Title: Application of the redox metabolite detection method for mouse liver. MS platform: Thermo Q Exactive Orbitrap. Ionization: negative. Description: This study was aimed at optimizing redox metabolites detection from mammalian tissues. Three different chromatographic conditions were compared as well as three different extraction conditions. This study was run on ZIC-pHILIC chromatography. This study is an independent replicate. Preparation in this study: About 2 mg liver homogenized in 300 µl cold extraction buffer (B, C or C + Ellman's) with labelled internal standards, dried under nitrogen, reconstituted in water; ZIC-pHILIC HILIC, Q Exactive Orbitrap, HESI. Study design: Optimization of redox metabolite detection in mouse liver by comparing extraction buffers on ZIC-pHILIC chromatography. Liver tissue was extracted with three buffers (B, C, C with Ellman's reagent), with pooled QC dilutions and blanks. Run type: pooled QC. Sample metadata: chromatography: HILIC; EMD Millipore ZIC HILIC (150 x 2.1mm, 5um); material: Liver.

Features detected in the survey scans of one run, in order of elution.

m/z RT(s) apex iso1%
156.067 181 1.6e4 -
154.943 183 6.1e4 -
180.988 183 5.7e4 -
465.304 183 2.6e4 -
194.869 183 1.9e4 -
166.015 183 1.9e4 -
167.058 183 1.8e4 -
84.991 183 1.6e4 -
126.020 183 1.6e4 -
297.917 183 1.6e4 -
123.902 184 7.8e4 -
116.934 184 5.1e4 -
103.999 184 4.1e4 -
132.930 184 2.4e4 -
295.264 184 2.1e4 -
867.564 184 1.9e4 -
163.908 184 1.9e4 -
291.160 184 1.7e4 -
167.038 186 2.1e4 -
144.976 186 2.1e4 -
425.259 186 1.5e4 -
105.936 187 7.8e4 -
130.931 187 5.6e4 -
107.934 187 4.4e4 -
166.023 187 2.5e4 -
114.020 187 2.3e4 -
97.030 187 2.1e4 -
113.097 187 1.8e4 -
127.897 187 1.6e4 -
141.019 187 1.6e4 -
72.970 187 1.5e4 -
140.978 189 9.0e4 -
206.950 189 7.7e4 -
117.056 189 7.1e4 -
232.925 189 3.3e4 -
236.096 189 2.3e4 -
275.169 189 2.0e4 -
227.129 189 1.9e4 -
145.087 189 1.7e4 -
297.280 189 1.7e4 -
112.015 189 1.7e4 -
269.079 189 1.5e4 -
179.071 189 1.5e4 -
250.153 189 1.5e4 -
458.909 190 5.1e4 16
162.961 190 7.5e4 -
156.943 190 3.8e4 -
131.036 190 3.7e4 -
125.900 190 2.8e4 -
310.878 190 2.7e4 -
162.093 190 2.4e4 -
163.040 190 1.9e4 -
273.917 190 1.7e4 -
315.058 190 1.5e4 -
410.960 192 7.7e4 -
204.913 192 7.4e4 -
365.975 192 5.6e4 -
154.947 192 5.5e4 -
93.019 192 3.7e4 -
215.020 192 2.3e4 -
170.082 192 2.1e4 -
350.870 192 1.5e4 -
161.989 193 3.1e4 -
312.914 193 2.2e4 -
125.097 193 2.1e4 -
130.051 193 2.1e4 -
426.861 193 2.0e4 -
400.868 193 1.8e4 -
319.969 193 1.7e4 -
251.165 193 1.7e4 -
321.174 193 1.6e4 -
187.025 195 7.3e4 -
334.896 195 3.6e4 -
116.035 195 2.1e4 -
847.596 195 1.5e4 -
188.093 196 2.0e4 -
699.481 196 1.5e4 -
122.968 198 9.6e4 -
307.960 198 8.2e4 -
220.147 198 4.2e4 -
244.906 198 4.2e4 -
130.087 198 2.4e4 -
187.061 198 2.1e4 -
272.883 198 2.0e4 -
236.979 198 2.0e4 -
282.911 198 2.0e4 -
97.041 198 1.7e4 -
212.075 198 1.7e4 -
167.108 198 1.6e4 -
130.095 198 1.6e4 -
239.129 198 1.6e4 -
396.948 198 1.6e4 -
320.896 199 4.5e4 -
254.698 199 2.8e4 -
161.989 199 2.7e4 -
125.024 199 2.1e4 -
233.191 199 2.0e4 -
123.045 199 2.0e4 -
83.014 199 1.9e4 -
139.938 199 1.9e4 -
154.015 199 1.9e4 -
166.957 199 1.7e4 -
248.973 199 1.6e4 -
225.150 199 1.6e4 -
404.193 200 1.6e4 -
131.036 201 3.7e4 -
194.940 201 2.1e4 -
126.056 201 1.8e4 -
124.992 201 1.6e4 -
89.043 201 1.5e4 -
124.994 202 4.2e4 -
139.077 202 3.5e4 -
248.079 202 2.8e4 -
183.968 202 2.7e4 -
151.051 202 2.6e4 -
554.885 202 2.1e4 -
230.947 202 2.0e4 -
221.118 202 1.5e4 -
448.919 204 6.5e4 -
162.959 204 5.6e4 -
488.911 204 3.9e4 -
142.963 204 3.8e4 -
236.174 204 1.8e4 -
220.936 205 4.6e4 -
232.925 205 3.3e4 -
142.051 205 2.7e4 -
213.016 205 2.5e4 -
157.051 205 2.4e4 -
289.954 205 2.3e4 -
291.957 205 2.3e4 -
166.023 205 2.2e4 -
206.163 205 2.0e4 -
268.046 205 1.8e4 -
397.227 205 1.8e4 -
186.957 207 7.4e4 -
123.009 207 3.6e4 -
94.993 207 3.0e4 -
299.044 207 2.8e4 -
105.056 207 2.1e4 -
253.145 207 1.8e4 -
259.921 207 1.7e4 -
338.958 208 7.8e4 -
150.990 208 3.2e4 -
628.878 208 1.7e4 -
538.885 208 1.6e4 -
247.170 208 1.6e4 -
166.015 208 1.5e4 -
153.992 210 8.8e4 -
522.911 210 5.3e4 35
185.965 210 4.9e4 -
152.035 210 3.5e4 -
137.024 210 3.3e4 -
136.004 210 3.2e4 -
501.924 210 2.9e4 -
562.905 210 2.7e4 -
252.073 210 2.6e4 -
179.056 210 2.4e4 -
212.075 210 2.0e4 -
251.096 210 2.0e4 -
430.929 210 1.9e4 -
295.207 210 1.9e4 -
123.986 210 1.8e4 -
431.031 210 1.6e4 -
93.019 211 4.6e4 -
94.030 211 2.4e4 -
265.164 211 2.1e4 -
450.923 211 2.1e4 -
292.192 211 1.7e4 -
297.280 211 1.7e4 -
496.887 212 1.7e4 -
495.892 213 7.0e4 -
856.889 213 4.3e4 -
472.913 213 3.6e4 -
735.177 213 3.5e4 -
123.056 213 2.7e4 -
394.760 213 2.6e4 -
262.153 213 2.5e4 -
344.970 213 2.2e4 -
690.158 213 1.8e4 -
283.256 214 4.5e4 -
576.917 214 3.1e4 -
135.045 216 7.2e4 -
835.907 216 6.5e4 70
82.996 216 4.8e4 -
270.252 216 4.3e4 -
367.358 217 5.9e4 -
663.119 218 2.9e4 -
212.984 219 8.2e4 -
461.983 219 7.4e4 -
481.973 220 9.5e4 -
258.028 220 8.8e4 -
258.092 220 8.2e4 -
228.996 220 5.9e4 -
533.939 220 5.2e4 -
395.031 222 7.2e4 -
693.129 222 6.3e4 -
345.001 223 8.7e4 -
286.971 223 7.6e4 -
472.942 223 6.8e4 -
399.960 223 4.7e4 -
